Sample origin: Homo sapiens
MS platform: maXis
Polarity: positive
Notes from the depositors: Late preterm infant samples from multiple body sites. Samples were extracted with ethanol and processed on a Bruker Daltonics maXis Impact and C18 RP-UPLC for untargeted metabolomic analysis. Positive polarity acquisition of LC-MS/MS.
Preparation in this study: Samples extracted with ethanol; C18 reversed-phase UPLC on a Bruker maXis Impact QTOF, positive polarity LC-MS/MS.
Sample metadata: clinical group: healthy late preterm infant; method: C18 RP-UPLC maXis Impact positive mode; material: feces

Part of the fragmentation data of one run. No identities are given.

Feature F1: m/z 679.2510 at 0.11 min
337.1049:47 338.1092:12 339.1103:2 365.1357:100 366.1387:21 367.1378:4

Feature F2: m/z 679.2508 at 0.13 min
337.1049:46 338.1095:10 365.1356:100 366.1404:18 391.0879:3

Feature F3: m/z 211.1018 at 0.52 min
70.0669:4 77.0427:7 86.0591:9 91.0559:5 95.0498:9 98.0597:7 105.0338:100 106.0383:10 114.0541:10 118.0644:6 148.0767:4 149.0602:58 150.0634:5 154.0498:5

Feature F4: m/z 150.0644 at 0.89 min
77.0391:21 95.0499:26 96.0535:4 105.0350:100 106.0387:5

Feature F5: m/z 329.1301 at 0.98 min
105.0343:30 143.0384:9 149.0607:100 161.0515:9 169.0186:9 171.0864:7 179.0620:8 180.0934:6 187.0291:23 199.0662:9 205.0399:39 217.0757:17 223.0490:12 311.1203:6

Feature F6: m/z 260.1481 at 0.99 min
109.0423:5 118.0471:18 125.0963:10 127.0530:20 143.1087:8 144.0631:15 151.0712:5 162.0815:11 171.0871:100 173.0498:4 180.0924:49 199.0652:17 217.0765:48 235.0859:5

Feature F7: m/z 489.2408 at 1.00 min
143.1071:2 169.0186:6 187.0289:13 199.0662:5 205.0398:22 217.0759:11 223.0506:8 235.0882:6 311.1187:29 312.1235:6 313.1339:2 329.1296:100 330.1329:15 331.1348:3

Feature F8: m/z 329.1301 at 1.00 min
105.0346:32 143.0391:6 149.0609:100 161.0501:9 169.0188:7 171.0890:7 179.0612:7 187.0289:19 199.0664:7 205.0398:37 217.0761:16 223.0492:7 235.0889:4 329.1324:3

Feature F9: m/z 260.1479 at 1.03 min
107.0849:12 118.0480:32 125.0970:16 127.0517:14 143.1101:13 144.0626:26 151.0722:9 162.0803:12 171.0874:100 173.0477:9 180.0935:76 199.0655:33 217.0756:56 235.0874:12

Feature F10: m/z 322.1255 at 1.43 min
106.0658:76 114.0383:40 128.0544:24 134.0623:23 141.0495:47 143.0649:25 160.0452:65 185.0738:54 187.0568:56 188.0633:100 189.0704:31 231.0978:27 242.0667:23 259.0931:49

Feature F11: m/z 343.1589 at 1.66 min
95.0494:4 105.0349:100 106.0380:9 139.0434:5 163.0781:97 164.0810:13 257.0724:5

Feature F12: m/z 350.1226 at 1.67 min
79.0570:4 106.0669:100 107.0701:5 114.0022:20 114.0385:14 118.0671:18 121.0130:5 146.0625:10 147.0289:5 160.0458:31 164.0547:14 165.0673:10 174.0577:18 192.0507:17

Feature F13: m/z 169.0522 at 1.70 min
68.9993:10 84.9615:10 85.0314:4 97.0296:5 98.0414:4 109.0285:4 111.0094:100 111.0465:6 112.0146:7 124.0152:7 126.0329:40 141.0567:40

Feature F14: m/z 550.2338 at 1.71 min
106.0668:48 107.0719:7 160.0457:22 164.0556:5 174.0584:30 192.0500:28 193.0539:7 233.0809:13 305.0991:6 337.1090:100 338.1140:27 350.1211:46 351.1260:9 365.1393:5

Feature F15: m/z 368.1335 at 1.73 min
106.0661:81 114.0388:26 128.0539:52 134.0635:20 147.0934:45 158.0631:16 160.0457:100 174.0610:65 175.0893:40 189.0722:52 216.0855:22 261.1083:20 262.0945:18 307.1171:30

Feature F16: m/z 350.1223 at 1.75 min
106.0667:100 107.0705:8 114.0026:19 114.0387:14 118.0667:17 121.0124:5 137.0731:5 146.0618:10 160.0453:28 162.0407:5 164.0553:14 165.0677:9 174.0574:21 192.0504:21

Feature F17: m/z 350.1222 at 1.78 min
106.0667:100 107.0695:7 114.0025:18 114.0394:15 118.0667:17 121.0123:5 137.0727:5 146.0626:12 160.0451:30 162.0393:5 164.0553:16 165.0668:8 174.0576:21 192.0503:19

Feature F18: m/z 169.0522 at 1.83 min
68.9993:15 81.0368:3 84.9598:2 98.0379:3 109.0301:3 111.0095:100 112.0143:6 124.0160:3 126.0328:28 127.0384:4 141.0569:28 142.0589:3 154.0291:3

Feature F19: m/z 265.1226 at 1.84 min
84.0465:31 91.0560:29 105.0357:6 130.0526:100 136.0794:10 147.0788:11 155.0865:7 175.0770:7 197.0149:8 215.0307:8

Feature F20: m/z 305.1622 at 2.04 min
122.0381:2 137.0302:2 137.0619:30 138.0657:5 139.0635:2 167.0697:2 181.0234:2 213.0911:3 233.0135:2 305.1617:100

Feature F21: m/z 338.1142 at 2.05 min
105.0352:55 215.0231:18 338.1131:100

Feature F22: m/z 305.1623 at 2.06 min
105.0362:3 122.0380:4 137.0629:41 138.0681:2 181.0686:2 197.0145:2 305.1621:100

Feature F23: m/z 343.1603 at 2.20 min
95.0527:5 105.0356:94 106.0370:6 125.0614:17 153.0573:48 154.0660:27 163.0790:100 164.0836:9 185.0847:59 199.0323:5 203.0617:8 217.0442:11 221.0748:5 235.0558:12

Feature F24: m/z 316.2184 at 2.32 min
81.0729:4 84.0832:4 102.0936:39 103.0964:2 105.0356:42 106.0389:3 115.0411:6 123.1192:15 128.1102:4 149.0626:100 150.0665:11 316.2181:8

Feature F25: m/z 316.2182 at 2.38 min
81.0723:9 84.0832:7 95.0883:3 102.0937:80 103.0967:4 105.0358:38 106.0391:3 115.0414:8 123.1192:25 124.1235:3 128.1099:9 149.0629:100 150.0663:10 316.2190:14

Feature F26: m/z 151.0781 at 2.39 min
77.0411:23 79.0537:6 91.0572:5 95.0518:32 95.0884:7 105.0376:100 106.0396:14 123.0837:7 149.0634:22

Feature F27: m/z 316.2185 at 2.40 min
81.0726:8 84.0831:3 95.0517:3 102.0932:63 103.0969:4 105.0359:38 106.0396:4 115.0405:9 123.1194:23 124.1224:2 128.1092:7 149.0626:100 150.0657:12 316.2182:12

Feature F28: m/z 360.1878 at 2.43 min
105.0357:69 106.0400:5 149.0622:5 163.0789:100 164.0824:8 167.0719:29 181.0537:4 191.0765:6 201.1281:6 215.0295:4 219.0652:4 285.0718:4

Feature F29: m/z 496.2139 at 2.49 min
115.0416:5 153.0582:22 154.0654:7 167.0734:4 170.0602:6 185.0850:100 186.0887:11 194.0620:5 197.0855:6 209.0851:7 227.0959:9 251.1310:12 267.1270:4 281.1092:5

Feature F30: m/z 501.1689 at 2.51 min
153.0578:5 154.0648:2 169.0523:2 170.0605:2 185.0844:17 186.0882:3 237.0331:2 259.0696:2 268.0757:2 313.0677:2 317.0915:4 403.1033:3 445.1136:2 501.1696:100

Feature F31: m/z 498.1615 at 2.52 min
133.0536:5 153.0578:21 154.0648:6 167.0734:4 170.0621:7 185.0852:100 186.0885:8 194.0607:7 197.0852:7 209.0854:10 227.0971:10 251.1318:6 259.0684:4 403.1015:4

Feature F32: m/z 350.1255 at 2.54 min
106.0677:100 107.0708:7 114.0036:22 114.0399:15 118.0677:19 121.0133:6 146.0632:14 160.0467:39 162.0413:6 164.0569:22 165.0686:13 174.0590:27 192.0526:28 193.0614:5

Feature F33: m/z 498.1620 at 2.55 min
106.0687:5 153.0583:28 154.0650:8 170.0612:8 185.0853:100 186.0887:13 192.0500:4 194.0610:7 197.0857:9 209.0848:10 227.0970:8 251.0945:5 251.1310:5 283.1577:7

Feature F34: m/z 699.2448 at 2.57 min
106.0679:88 107.0709:8 160.0468:52 164.0572:7 174.0593:47 175.0628:5 192.0523:64 193.0572:8 211.0762:10 305.1027:8 333.0991:11 350.1261:100 351.1293:18 352.1254:6

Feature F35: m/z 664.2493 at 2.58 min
106.0678:91 107.0711:6 160.0470:52 164.0567:7 174.0593:47 175.0625:7 191.0862:6 192.0525:63 193.0566:10 211.0764:11 305.1028:8 333.0994:11 350.1262:100 351.1290:20

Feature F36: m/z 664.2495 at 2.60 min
106.0676:100 107.0711:6 160.0465:54 164.0569:11 174.0593:52 175.0627:6 192.0518:63 193.0587:7 211.0762:14 305.1008:9 333.0982:12 350.1255:96 351.1281:20 352.1242:6

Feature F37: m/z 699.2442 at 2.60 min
106.0677:100 107.0698:11 160.0468:58 164.0563:7 174.0591:59 175.0613:6 192.0519:71 193.0564:9 211.0765:9 305.1000:7 333.0986:11 350.1248:92 351.1312:21 352.1238:7

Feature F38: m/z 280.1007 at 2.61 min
92.0519:33 95.0630:4 108.0470:58 109.0499:4 110.0625:6 122.0743:7 124.0899:100 125.0929:8 156.0152:50 157.0179:5 186.0376:13 204.0486:65 205.0518:6 213.1184:19

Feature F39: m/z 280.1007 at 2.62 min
92.0520:37 93.0570:4 95.0627:4 108.0471:59 109.0503:5 110.0628:6 122.0741:8 124.0899:100 125.0925:8 156.0151:48 186.0377:14 204.0486:60 205.0514:6 213.1183:19

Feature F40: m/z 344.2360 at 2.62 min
89.0619:100 105.0359:100 106.0405:15 125.0631:7 133.0682:8 133.0890:97 134.0921:7 153.0595:10 163.0785:85 164.0835:11 177.1168:26 185.0845:8 195.1281:5 327.2086:12

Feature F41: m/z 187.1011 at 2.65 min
67.0566:15 79.0567:42 81.0720:31 85.0292:4 91.0570:7 93.0732:8 95.0523:9 95.0882:100 96.0918:7 103.0581:5 105.0467:13 105.0719:20 123.0833:73 151.0766:5

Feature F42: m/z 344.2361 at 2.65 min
89.0622:31 105.0362:100 106.0391:4 125.0643:4 133.0892:13 134.0896:4 153.0565:4 163.0783:92 164.0817:8 177.1160:6 185.0840:4 251.1210:5 261.0719:6 327.2084:4

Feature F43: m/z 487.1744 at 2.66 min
209.0833:42 210.0871:5 226.0331:4 301.0806:100 302.0821:19 303.0773:6

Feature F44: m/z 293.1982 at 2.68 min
81.0720:17 84.0834:10 99.0473:6 102.0940:68 123.1199:45 128.1120:7 139.0426:8 145.0526:58 146.0567:6 193.1430:14 202.1129:100 203.1159:12 228.1296:7 291.1248:7

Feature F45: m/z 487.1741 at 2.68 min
209.0834:40 210.0857:3 241.1457:4 243.0592:3 261.0707:5 267.1329:3 299.1518:4 301.0801:100 302.0823:14 303.0772:7 485.2169:3

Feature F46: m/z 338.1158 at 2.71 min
149.0638:31 261.0715:39 285.0633:29 338.1152:100

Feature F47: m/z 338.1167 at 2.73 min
105.0340:44 205.1054:34 215.0301:29 215.0602:26 233.0820:24 244.0470:25 323.2017:29 338.1154:100

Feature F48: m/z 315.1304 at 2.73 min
105.0361:39 106.0402:3 149.0633:100 150.0667:11

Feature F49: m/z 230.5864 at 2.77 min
91.0563:100 106.0674:42 114.0390:18 118.0439:10 150.0561:11 151.0294:49 166.0538:75 178.0535:25 185.0312:31 193.0659:30 194.0230:18 207.0282:11 209.0409:11 215.0287:11

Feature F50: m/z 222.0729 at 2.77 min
91.0573:10 95.0643:13 96.0709:35 105.0378:13 107.0901:6 109.0799:21 123.0834:11 143.0869:7 151.0310:13 152.0341:7 166.0526:6 179.1595:39 204.1414:10 207.1538:100

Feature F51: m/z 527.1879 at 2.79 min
216.0920:14 220.0769:7 221.0810:5 265.1473:5 267.1270:7 281.1469:7 283.1572:34 300.1151:18 329.0938:14 337.1164:7 393.1566:10 465.1820:12 467.1726:6 527.1880:100

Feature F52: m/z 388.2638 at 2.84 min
87.0468:4 89.0618:99 106.0692:2 107.0741:5 133.0892:100 134.0931:7 159.0761:2 174.1198:2 177.1174:32 221.1433:2 239.1550:2 283.1813:3 327.2105:4 371.2388:12

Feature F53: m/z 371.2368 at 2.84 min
89.0616:100 90.0654:8 105.0341:9 107.0722:8 133.0898:60 147.0883:6 149.0621:6 160.0465:11 177.1183:14 181.0847:8 197.0186:6 199.0209:13 233.0750:6 369.1938:15

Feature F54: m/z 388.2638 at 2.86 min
87.0453:5 89.0623:100 105.0364:6 109.0685:9 132.0832:6 133.0668:6 133.0889:79 134.0935:7 137.1005:6 158.0614:7 163.0804:6 177.1153:26 233.0769:7 371.2390:8

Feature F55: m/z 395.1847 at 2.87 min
103.0895:4 106.0676:7 146.0632:3 160.0480:8 173.0756:6 174.0594:3 191.1231:13 192.1232:3 201.0717:4 213.0711:3 219.1147:6 259.0788:6 333.1014:5 393.2197:100

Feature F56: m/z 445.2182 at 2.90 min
111.0471:8 159.0845:7 159.1210:9 175.0794:9 187.1164:13 189.0947:7 193.0907:30 199.1170:9 201.1332:7 217.1277:12 229.1277:10 247.1392:24 265.1504:100 266.1538:14

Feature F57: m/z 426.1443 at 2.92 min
106.0681:68 146.0636:34 160.0476:100 171.0449:37 173.0757:39 187.0583:35 200.0440:26 201.0720:71 213.0717:21 222.0820:50 250.0776:28 259.0792:36 329.1242:23 333.0992:46

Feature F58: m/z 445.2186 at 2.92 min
111.0472:12 159.0850:10 159.1211:9 175.0788:12 187.1167:17 189.0963:9 193.0912:31 199.1165:9 201.1331:11 217.1275:12 229.1271:13 247.1375:20 265.1503:100 266.1529:16

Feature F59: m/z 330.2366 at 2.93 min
105.0363:25 116.1097:15 123.1200:4 149.0637:100 150.0659:5 330.2353:2

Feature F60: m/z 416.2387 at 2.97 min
81.0720:5 99.0466:5 102.0947:12 115.0411:11 123.1201:22 145.0537:18 159.0701:32 202.1131:57 203.1164:5 216.1283:100 217.1314:7 228.1303:4 242.1426:6 416.2395:20

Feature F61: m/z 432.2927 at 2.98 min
87.0461:5 89.0624:79 131.0726:3 133.0896:100 134.0929:5 177.1168:27 178.1206:3 221.1443:4 231.0581:3 249.0697:6 371.2406:3 415.2669:18 416.2703:3

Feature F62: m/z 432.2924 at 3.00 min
87.0477:4 89.0625:100 90.0649:4 107.0738:5 131.0756:4 133.0891:88 151.0428:5 175.1009:3 177.1179:29 231.0605:9 249.0713:7 261.1173:3 327.2083:4 415.2661:13

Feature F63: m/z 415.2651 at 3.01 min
89.0623:33 123.1204:16 133.0901:28 145.0536:30 159.0696:10 177.1203:8 202.1133:100 216.1292:32 228.1316:8 231.0602:11 239.1316:41 249.0712:14 259.0923:14 413.2272:7

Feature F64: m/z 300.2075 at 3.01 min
81.0728:16 84.0839:10 99.0474:16 102.0940:78 123.1202:52 145.0531:51 159.0701:22 193.1447:15 202.1127:100 203.1156:12 213.0485:13 216.1297:29 231.0604:30 249.0703:23

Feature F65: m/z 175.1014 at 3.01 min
77.0424:4 83.0894:5 91.0582:5 104.0526:41 105.0495:8 105.0722:4 128.0529:29 145.0814:9 155.0647:100 156.0674:21 173.0757:19

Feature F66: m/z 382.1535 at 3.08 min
106.0679:100 114.0399:28 127.0535:39 160.0471:100 173.0756:47 178.0911:78 187.0587:40 201.0711:68 213.0718:27 233.0979:35 247.0816:34 259.0791:44 285.1305:30 333.0988:49

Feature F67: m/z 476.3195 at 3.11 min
89.0621:66 106.0678:7 133.0898:100 134.0935:9 144.0937:6 159.0696:4 177.1166:42 216.1292:10 221.1436:5 249.1185:4 265.1480:4 267.1635:8 459.2905:16 460.2996:6

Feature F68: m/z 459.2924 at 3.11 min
89.0625:100 107.0755:7 133.0899:90 134.0907:7 137.0625:5 175.1013:7 177.1158:21 181.0535:6 219.1113:5 233.0906:5 246.1407:8 249.1193:17 317.1353:7 329.1147:6

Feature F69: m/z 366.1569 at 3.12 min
100.0417:12 106.0676:94 128.0565:78 146.0668:10 147.0952:12 148.0791:69 174.0632:100 175.0656:10 175.0905:17 176.0744:7 189.0750:6 191.0901:11 307.1182:8 324.1458:7

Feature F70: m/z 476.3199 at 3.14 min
89.0627:53 103.0419:15 123.1204:22 133.0893:86 177.1160:44 203.0626:23 216.1288:40 233.0863:22 260.1193:100 261.1219:20 265.1224:12 265.1463:27 267.1630:38 474.2517:13

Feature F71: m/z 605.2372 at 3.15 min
167.0753:4 181.0550:3 249.1185:19 250.1225:8 251.1285:4 265.1468:3 291.1275:6 293.1420:4 321.1426:4 337.1127:9 365.1474:15 445.1940:3 495.1652:5 605.2368:100

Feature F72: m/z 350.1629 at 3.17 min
106.0676:55 128.0565:23 132.0842:48 134.0642:21 143.0969:19 160.0471:21 171.0981:17 174.0630:25 177.1067:38 189.0737:19 199.0918:84 214.1022:18 216.1201:17 304.1530:100

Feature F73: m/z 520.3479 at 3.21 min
87.0468:6 89.0626:86 131.0749:5 133.0893:100 134.0928:8 177.1171:35 219.1046:4 221.1443:7 265.1148:4 267.1645:5 291.1283:10 295.1591:4 337.1148:8 503.3213:18

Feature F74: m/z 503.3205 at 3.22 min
89.0630:82 126.0591:14 126.0961:11 133.0894:100 134.0941:11 177.1169:29 181.0545:12 207.1473:8 261.1135:12 265.1125:12 265.1526:21 267.1606:8 279.1300:11 291.1263:16

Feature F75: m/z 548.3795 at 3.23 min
133.0903:13 181.0547:15 233.0835:11 265.1185:11 265.1473:15 283.1576:12 291.1288:20 307.1600:32 309.1729:10 321.1415:16 323.1572:26 337.1145:100 338.1166:27 365.1464:14

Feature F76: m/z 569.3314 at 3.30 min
160.0479:3 249.1195:10 250.1233:1 307.1613:1 323.1558:1 569.3312:100

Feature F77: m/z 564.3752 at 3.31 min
87.0468:6 89.0628:61 133.0897:100 134.0922:7 160.0470:21 177.1173:44 221.1436:6 249.1189:7 307.1598:8 319.1171:8 323.1552:10 337.1146:22 365.1487:9 547.3499:17

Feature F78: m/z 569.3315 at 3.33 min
181.0540:3 249.1196:18 250.1223:3 267.1640:14 268.1671:4 301.1380:2 307.1275:2 307.1600:9 308.1617:3 323.1569:10 324.1608:2 325.1697:3 329.1328:2 569.3317:100

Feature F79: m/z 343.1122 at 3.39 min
95.0530:11 105.0372:89 106.0393:12 137.0640:5 140.0506:13 153.0598:12 155.0734:6 161.1002:7 163.0798:95 181.0544:100 182.0615:8 281.0912:10 299.0999:7 341.2098:9

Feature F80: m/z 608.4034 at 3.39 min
87.0477:5 89.0627:41 133.0899:70 134.0937:5 175.1027:3 177.1172:33 221.1447:6 267.1642:100 268.1680:12 365.1485:14 367.1850:4 367.2209:3 591.3779:14 608.4036:7

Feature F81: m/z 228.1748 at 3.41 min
93.0725:30 95.0890:46 97.0679:35 105.0729:30 107.0885:44 109.0683:22 109.1047:84 119.0886:22 121.1047:26 123.0840:87 125.1000:32 133.1050:55 149.1371:29 151.1163:100

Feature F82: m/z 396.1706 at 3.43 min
106.0682:100 114.0401:28 118.0690:30 141.0694:26 146.0648:30 160.0478:98 173.0764:55 187.0597:43 192.1078:81 201.0718:76 247.1148:36 259.0803:59 299.1491:29 333.1010:55

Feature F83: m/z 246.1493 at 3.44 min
79.0571:27 81.0727:36 83.0527:13 83.0885:67 91.0575:23 97.1045:100 98.1073:15 107.0890:69 125.0998:99 126.1033:11 135.0842:27 171.1060:22 189.1184:29 227.1341:17

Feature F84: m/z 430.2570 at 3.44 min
99.0479:6 102.0944:6 115.0437:13 123.1207:22 159.0697:38 176.0974:5 216.1295:100 217.1326:12 242.1461:7 245.0758:10 263.0879:10 301.1053:7 319.1143:11 430.2554:12

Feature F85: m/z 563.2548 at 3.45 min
227.0656:4 245.0775:13 247.1021:9 263.0887:23 267.1642:8 285.1385:4 301.1051:37 302.1091:6 305.1447:3 319.1164:100 320.1194:14 321.1387:4 337.1223:4 563.2528:6

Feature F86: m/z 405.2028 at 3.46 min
107.0520:3 123.0466:3 131.0528:5 133.0692:4 137.0643:3 161.0641:8 163.0804:9 167.0751:100 168.0789:11 175.0820:3 181.0916:5 193.0918:13 219.1059:4 323.1367:2

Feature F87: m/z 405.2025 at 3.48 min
105.0371:4 107.0519:6 122.0378:4 131.0539:5 133.0687:5 135.0840:4 137.0645:4 161.0640:8 163.0815:9 167.0749:100 168.0785:11 181.0932:7 193.0902:10 219.1070:7

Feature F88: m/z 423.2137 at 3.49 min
107.0526:3 123.0471:2 131.0512:2 133.0687:3 137.0633:2 161.0641:6 163.0805:6 167.0751:100 168.0792:10 181.0905:3 193.0908:12 219.1075:5 233.1252:2 423.2150:3

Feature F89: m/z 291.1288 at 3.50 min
95.0526:5 105.0720:5 107.0878:6 109.0679:5 109.1041:6 119.0867:5 149.1019:5 151.1139:7 179.0091:5 187.1243:6 209.1597:5 229.0786:5 247.0942:6 291.1287:100

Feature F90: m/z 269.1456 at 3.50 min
84.0475:16 97.0680:18 123.0836:11 125.0633:37 130.0535:43 139.0788:11 145.1053:13 149.1013:25 163.1159:15 191.1135:15 209.1238:31 245.0799:16 249.1548:17 267.1649:100

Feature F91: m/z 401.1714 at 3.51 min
159.0857:24 167.0754:82 187.0772:14 211.1002:100 217.0921:57 229.0966:18 245.0768:25 247.1064:33 263.0873:34 308.1128:18 315.0951:51 330.1194:32 331.1250:16 383.1696:35
